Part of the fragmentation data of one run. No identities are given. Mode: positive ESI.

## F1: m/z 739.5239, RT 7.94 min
86.102:15 108.089:4 116.073:8 117.094:5 120.085:10 233.169:7 263.141:19 264.144:4 459.358:17 460.367:8 737.486:100 737.988:92

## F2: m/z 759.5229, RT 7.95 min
115.078:49 117.094:100 131.076:51 133.090:86 157.110:49 175.138:90 177.118:79 233.178:69

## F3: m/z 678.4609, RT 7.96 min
99.085:50 108.091:38 117.095:69 157.122:26 175.137:100 186.133:23 233.175:30 649.433:37 649.934:23 675.443:33

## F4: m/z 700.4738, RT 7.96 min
87.047:25 99.087:31 103.044:38 115.080:40 117.094:100 133.089:48 157.127:29 175.135:67 233.174:33 389.252:40 623.361:37 671.450:31 671.957:31

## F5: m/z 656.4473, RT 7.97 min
87.048:44 108.088:75 115.077:30 117.095:100 133.092:24 157.126:31 163.100:26 175.134:61 620.405:27 627.420:27

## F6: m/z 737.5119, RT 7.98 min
86.101:56 115.080:32 117.094:54 120.085:41 133.092:26 175.135:28 233.171:41 263.139:82 364.289:23 389.252:25 459.363:100 734.462:34 735.497:39

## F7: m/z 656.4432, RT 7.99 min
81.037:25 87.049:56 99.082:27 103.044:29 108.091:60 117.095:100 133.091:30 137.109:23 157.124:27 175.135:33 177.122:24 209.108:19 313.199:22 361.187:20 389.258:20 429.284:20 535.306:20 596.397:26 627.414:47 628.424:20 651.399:30 654.397:22

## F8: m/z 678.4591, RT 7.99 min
87.048:85 108.092:86 115.081:40 117.095:99 157.126:64 175.137:100 233.180:58 389.256:33 447.292:39 463.245:36 649.432:42 649.939:35 675.434:45

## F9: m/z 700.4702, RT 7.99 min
99.084:38 103.043:35 117.093:95 175.137:100 333.159:37 653.418:69 681.397:43

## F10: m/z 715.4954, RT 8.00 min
99.084:51 108.090:74 115.080:53 117.096:95 133.091:59 157.127:64 175.135:72 306.284:79 308.296:100 713.455:55

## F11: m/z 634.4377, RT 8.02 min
79.070:24 87.049:42 99.085:25 103.043:59 108.090:92 117.094:100 157.126:21 166.130:25 175.137:44 233.179:24 605.414:29 605.905:18 607.370:17 631.408:19 631.461:27

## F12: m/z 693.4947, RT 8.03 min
117.095:100 131.074:29 175.139:34 656.428:66 656.925:82 690.425:29 691.459:46

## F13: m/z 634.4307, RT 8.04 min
59.056:26 87.050:24 103.043:27 108.089:23 117.095:100 137.111:23 175.133:39 233.179:26 433.238:38 605.408:54 605.914:33

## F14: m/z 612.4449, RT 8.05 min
87.048:36 99.085:33 108.091:48 117.094:54 157.124:38 175.133:39 609.336:100 610.351:59

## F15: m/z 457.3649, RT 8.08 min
121.105:20 165.094:100 166.097:23

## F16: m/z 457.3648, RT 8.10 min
145.104:12 162.023:20 165.094:100 205.124:12

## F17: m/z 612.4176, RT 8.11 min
117.057:54 157.127:46 261.222:43 269.018:47 279.236:100 447.253:56 485.359:45 574.372:43 583.390:62 609.336:78 610.348:98

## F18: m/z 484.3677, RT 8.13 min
321.278:100 322.283:17

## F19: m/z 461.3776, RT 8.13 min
109.106:4 137.100:5 149.100:16 163.116:11 165.094:100 166.099:12 177.094:11 189.131:4 191.112:8 205.124:12 219.141:5 426.351:4 443.353:4 444.359:11

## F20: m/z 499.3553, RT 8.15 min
321.277:8 441.221:24 481.330:21 482.330:8 483.347:14 497.281:100 497.355:31

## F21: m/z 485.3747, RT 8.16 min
186.073:5 321.279:100 322.281:19 482.262:11 482.329:7 482.366:11 483.268:8 483.382:86

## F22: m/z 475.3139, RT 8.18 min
91.062:4 165.093:12 251.049:77 252.054:11 307.112:99 308.116:18 363.175:100 364.180:19 419.237:8

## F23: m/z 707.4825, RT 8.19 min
87.045:33 99.084:25 103.044:22 108.090:66 115.079:38 117.094:67 157.104:35 157.128:31 175.136:100 176.141:24 233.180:36 347.170:21 637.377:24 678.463:27 678.954:28 695.412:33 705.489:22

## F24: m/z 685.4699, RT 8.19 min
87.050:40 99.085:35 101.100:18 103.042:25 108.090:50 115.080:18 117.093:60 137.111:28 157.103:18 157.126:31 175.135:100 233.180:50 295.230:17 349.263:16 389.261:19 419.224:21 477.264:20 485.358:16 535.302:21 651.399:28 656.433:37 656.946:16

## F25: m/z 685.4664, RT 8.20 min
87.048:42 99.086:73 103.044:53 108.089:40 115.080:31 117.096:100 118.098:28 147.070:17 157.126:26 163.099:18 175.135:58 186.130:19 313.202:20 331.212:16 361.192:20 371.257:17 374.108:19 389.251:26 419.224:21 477.264:20 485.365:21 535.315:27 593.369:15 651.398:28 656.441:27 656.943:32

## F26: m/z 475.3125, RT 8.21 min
147.119:5 251.050:96 252.051:10 307.113:97 308.117:15 363.174:100 364.177:24 419.234:7

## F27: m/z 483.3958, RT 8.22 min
187.026:8 321.277:100 322.276:14 453.356:10 481.323:12 481.368:31

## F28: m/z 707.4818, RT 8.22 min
87.048:24 99.086:43 115.081:29 117.094:100 157.127:30 175.136:58 186.127:27 233.182:35 377.211:22 493.299:20 519.266:22 637.382:24

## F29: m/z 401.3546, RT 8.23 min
81.074:7 95.089:9 97.069:67 107.089:8 109.069:100 109.105:10 110.072:7 119.089:7 121.105:9 123.084:19 123.121:6 133.105:8 135.120:9 145.105:7 147.120:10 149.135:8 159.120:8 161.136:8 163.115:7 173.136:6 175.151:7 177.131:9 253.199:5 271.208:7 299.240:15 365.322:8 383.332:27 384.337:7

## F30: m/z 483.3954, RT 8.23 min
321.277:63 481.268:15 481.365:100

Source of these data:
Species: Mus musculus
MS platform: impact
Method: LC-MS C18 positive ESI, maXis Impact
Extract: 50% methanol
Health: Chagas disease (infected)
Material: feces
Latitude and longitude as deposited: 32.84 N, 117.26 W
Infection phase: post
Time: day 3 post-infection
Treatment: Trypanosoma cruzi infection (CL+Luc)
